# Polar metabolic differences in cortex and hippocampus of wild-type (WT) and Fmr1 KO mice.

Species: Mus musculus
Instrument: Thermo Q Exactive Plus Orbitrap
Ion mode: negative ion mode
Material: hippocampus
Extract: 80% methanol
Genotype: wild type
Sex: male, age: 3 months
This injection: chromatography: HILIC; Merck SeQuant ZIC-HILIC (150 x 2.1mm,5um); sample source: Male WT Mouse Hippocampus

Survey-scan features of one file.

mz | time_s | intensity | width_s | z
102.055 | 412 | 5.9e5 | 19 | -
172.957 | 413 | 8.4e5 | 75 | -
106.040 | 413 | 6.0e5 | 13 | -
202.048 | 416 | 3.9e5 | 19 | 1
180.066 | 417 | 4.4e6 | 17 | 1
154.946 | 417 | 4.5e5 | 80 | -
383.124 | 417 | 3.6e5 | 12 | 1
354.032 | 418 | 3.4e5 | 13 | 1
76.969 | 420 | 9.8e5 | 58 | -
142.998 | 420 | 5.4e5 | 33 | 1
89.023 | 423 | 5.5e6 | 4 | -
101.023 | 423 | 3.7e5 | 13 | -
166.053 | 424 | 6.0e5 | 4 | -
89.023 | 429 | 5.7e6 | 7 | -
101.023 | 429 | 4.8e5 | 14 | -
383.114 | 429 | 3.8e5 | 14 | 1
94.979 | 430 | 2.7e6 | 72 | -
93.033 | 432 | 1.5e6 | 32 | -
173.092 | 433 | 4.4e5 | 17 | -
89.023 | 436 | 5.1e6 | 4 | -
102.055 | 436 | 6.3e5 | 17 | -
135.029 | 437 | 7.1e6 | 20 | 1
166.053 | 437 | 5.3e5 | 4 | -
111.019 | 439 | 4.6e5 | 20 | 1
287.052 | 442 | 6.6e5 | 16 | 1
572.080 | 442 | 4.0e6 | 22 | -
89.023 | 445 | 5.0e6 | 13 | -
573.084 | 445 | 7.5e5 | 22 | 1
245.043 | 448 | 5.0e6 | 16 | 1
166.053 | 448 | 4.8e5 | 6 | -
167.020 | 449 | 6.1e5 | 15 | -
211.001 | 449 | 4.2e5 | 16 | -
89.023 | 455 | 4.5e6 | 13 | -
102.055 | 455 | 5.8e5 | 35 | -
181.071 | 459 | 1.1e6 | 16 | 1
93.033 | 462 | 1.4e6 | 37 | -
87.007 | 464 | 3.9e5 | 4 | -
664.118 | 465 | 5.7e5 | 22 | -
290.088 | 466 | 6.0e5 | 14 | 1
217.048 | 466 | 5.7e5 | 14 | -
99.007 | 468 | 1.3e6 | 24 | -
197.807 | 468 | 1.0e6 | 24 | 1
195.810 | 468 | 8.3e5 | 24 | 1
360.087 | 468 | 7.0e5 | 19 | 1
378.097 | 468 | 8.4e5 | 19 | 1
226.996 | 469 | 9.6e6 | 26 | -
173.008 | 469 | 2.7e6 | 36 | -
87.007 | 469 | 7.3e5 | 10 | 1
111.007 | 469 | 7.3e5 | 20 | -
145.013 | 469 | 5.1e5 | 11 | 1
85.028 | 469 | 4.1e5 | 28 | -
308.099 | 470 | 1.0e7 | 13 | 1
228.993 | 470 | 3.2e6 | 25 | -
88.039 | 471 | 3.8e6 | 6 | -
129.018 | 472 | 1.2e6 | 77 | -
191.019 | 472 | 9.7e5 | 49 | -
275.054 | 472 | 8.0e5 | 23 | 1
227.999 | 472 | 6.6e5 | 25 | -
272.944 | 472 | 3.5e5 | 13 | 1
655.162 | 474 | 9.1e5 | 9 | 1
89.023 | 475 | 5.7e6 | 14 | -
106.040 | 475 | 1.1e6 | 6 | -
226.012 | 475 | 8.5e5 | 30 | -
147.029 | 475 | 3.7e5 | 14 | 1
118.050 | 476 | 1.0e6 | 13 | 1
263.071 | 476 | 5.9e5 | 17 | 1
766.109 | 476 | 3.8e5 | 30 | 1
88.039 | 478 | 2.7e7 | 10 | -
292.072 | 478 | 1.3e6 | 17 | 1
160.841 | 478 | 5.8e5 | 20 | -
162.838 | 478 | 5.0e5 | 20 | -
242.080 | 478 | 2.1e6 | 17 | 1
318.096 | 478 | 1.5e6 | 21 | 1
382.550 | 478 | 4.6e5 | 30 | 2
171.005 | 479 | 4.7e6 | 21 | 1
693.119 | 479 | 2.2e6 | 14 | 1
256.095 | 479 | 1.4e6 | 21 | 1
197.021 | 479 | 1.1e6 | 23 | 1
78.958 | 479 | 5.7e5 | 16 | -
603.159 | 480 | 1.0e6 | 14 | 1
346.056 | 481 | 5.0e7 | 24 | 1
89.042 | 481 | 8.8e5 | 7 | -
118.050 | 481 | 6.7e5 | 4 | -
166.038 | 481 | 4.0e5 | 13 | -
540.054 | 481 | 1.4e6 | 28 | -
662.102 | 481 | 8.6e5 | 27 | 1
424.033 | 481 | 7.0e5 | 22 | 1
202.071 | 482 | 5.0e5 | 23 | 1
90.026 | 484 | 3.4e5 | 33 | -
387.165 | 485 | 2.9e6 | 13 | 1
154.061 | 485 | 1.2e6 | 16 | -
76.969 | 485 | 7.9e5 | 13 | -
130.086 | 485 | 3.9e5 | 87 | -
173.008 | 488 | 2.5e6 | 9 | -
208.985 | 488 | 1.6e6 | 30 | 1
88.039 | 489 | 4.6e7 | 10 | 1
130.061 | 489 | 1.5e7 | 16 | 1
165.039 | 489 | 8.6e5 | 18 | 1
261.132 | 489 | 4.5e5 | 10 | 1
142.997 | 491 | 4.8e6 | 30 | 1
283.114 | 491 | 6.4e5 | 11 | 1
94.979 | 492 | 2.1e6 | 4 | -
76.969 | 492 | 7.4e5 | 6 | -
218.066 | 494 | 1.1e6 | 14 | 1
147.029 | 494 | 5.5e5 | 27 | -
181.028 | 494 | 4.2e5 | 16 | -
139.983 | 494 | 4.1e5 | 13 | -
298.113 | 494 | 3.7e5 | 10 | 1
112.050 | 495 | 2.9e6 | 20 | -
319.078 | 495 | 8.6e5 | 9 | 1
337.089 | 495 | 3.8e5 | 9 | 1
145.061 | 496 | 5.9e7 | 14 | 1
127.050 | 496 | 6.2e6 | 16 | 1
79.956 | 496 | 1.8e6 | 6 | -
195.050 | 496 | 1.7e6 | 30 | 1
93.033 | 496 | 1.5e6 | 10 | -
333.050 | 496 | 7.8e5 | 11 | 1
188.056 | 498 | 7.6e6 | 13 | 1
128.034 | 498 | 4.0e6 | 14 | -
94.979 | 498 | 2.3e6 | 6 | -
161.045 | 498 | 1.6e6 | 7 | 1
231.062 | 498 | 7.3e5 | 11 | -
109.039 | 498 | 4.7e5 | 18 | -
123.999 | 498 | 4.2e5 | 14 | -
167.043 | 498 | 4.1e5 | 11 | -
101.071 | 498 | 3.9e5 | 11 | -
471.070 | 498 | 2.7e6 | 11 | -
146.058 | 499 | 4.2e5 | 14 | -
144.066 | 499 | 3.4e5 | 11 | -
79.956 | 501 | 3.8e6 | 4 | -
124.001 | 501 | 8.9e5 | 7 | -
121.028 | 501 | 3.8e5 | 194 | -
472.074 | 501 | 3.6e5 | 9 | -
87.007 | 502 | 1.5e6 | 4 | -
131.045 | 502 | 4.5e5 | 13 | -
89.023 | 505 | 6.1e6 | 48 | -
124.002 | 505 | 1.2e6 | 14 | -
200.056 | 505 | 5.7e5 | 21 | -
123.992 | 505 | 4.6e5 | 6 | -
177.028 | 506 | 1.6e6 | 8 | -
124.002 | 506 | 1.3e6 | 10 | -
149.985 | 506 | 8.5e5 | 8 | -
130.050 | 506 | 6.6e5 | 4 | -
143.107 | 506 | 3.8e5 | 166 | -
359.043 | 506 | 1.2e7 | 14 | 1
358.046 | 506 | 3.0e6 | 14 | -
87.007 | 508 | 3.3e6 | 10 | 1
175.016 | 508 | 8.6e5 | 10 | -
106.980 | 508 | 4.5e5 | 17 | -
113.023 | 508 | 3.8e5 | 16 | -
124.006 | 509 | 2.0e8 | 18 | 1
249.022 | 509 | 7.0e6 | 12 | 1
79.956 | 509 | 5.7e6 | 10 | -
125.009 | 509 | 4.3e6 | 20 | -
125.006 | 509 | 1.6e6 | 18 | -
351.057 | 509 | 1.1e6 | 10 | 1
174.016 | 509 | 1.1e6 | 18 | -
78.958 | 509 | 1.1e6 | 6 | -
114.018 | 509 | 1.0e6 | 6 | -
271.004 | 509 | 7.4e5 | 18 | -
624.066 | 509 | 5.7e5 | 10 | 1
71.012 | 509 | 3.7e5 | 7 | -
499.052 | 509 | 1.9e6 | 11 | 1
374.037 | 509 | 4.0e5 | 11 | -
175.024 | 510 | 1.4e8 | 16 | 1
115.002 | 510 | 7.3e6 | 18 | 1
300.040 | 510 | 3.9e6 | 14 | 1
93.033 | 510 | 1.5e6 | 10 | -
112.050 | 510 | 1.5e6 | 7 | -
125.003 | 510 | 6.8e5 | 17 | -
93.972 | 510 | 5.0e5 | 16 | -
102.055 | 512 | 3.6e6 | 7 | -
124.020 | 512 | 5.8e5 | 6 | -
123.996 | 512 | 3.6e5 | 13 | -
431.091 | 513 | 4.8e6 | 24 | -
94.979 | 513 | 2.3e6 | 18 | -
174.029 | 513 | 6.3e5 | 23 | -
124.017 | 513 | 3.8e5 | 13 | -
145.050 | 513 | 3.4e5 | 6 | -
123.962 | 513 | 3.4e5 | 10 | -
112.039 | 515 | 8.6e5 | 7 | -
433.086 | 515 | 4.1e5 | 21 | 1
432.093 | 515 | 6.7e5 | 25 | -
350.073 | 516 | 1.1e6 | 17 | -
96.968 | 516 | 1.0e6 | 8 | -
110.984 | 516 | 6.8e5 | 11 | -
115.075 | 516 | 4.1e5 | 85 | -
78.958 | 518 | 2.1e6 | 8 | -
112.050 | 518 | 9.2e5 | 7 | -
76.969 | 518 | 9.0e5 | 27 | -
88.039 | 519 | 5.9e6 | 11 | -
174.032 | 519 | 1.6e6 | 8 | -
225.099 | 519 | 7.7e5 | 20 | 1
134.046 | 519 | 4.1e5 | 41 | -
152.534 | 519 | 3.8e5 | 23 | -
307.080 | 520 | 3.2e6 | 24 | -
112.039 | 522 | 1.9e6 | 7 | -
272.089 | 522 | 8.9e5 | 24 | -
174.017 | 522 | 8.4e5 | 7 | -
306.077 | 523 | 3.1e7 | 24 | -
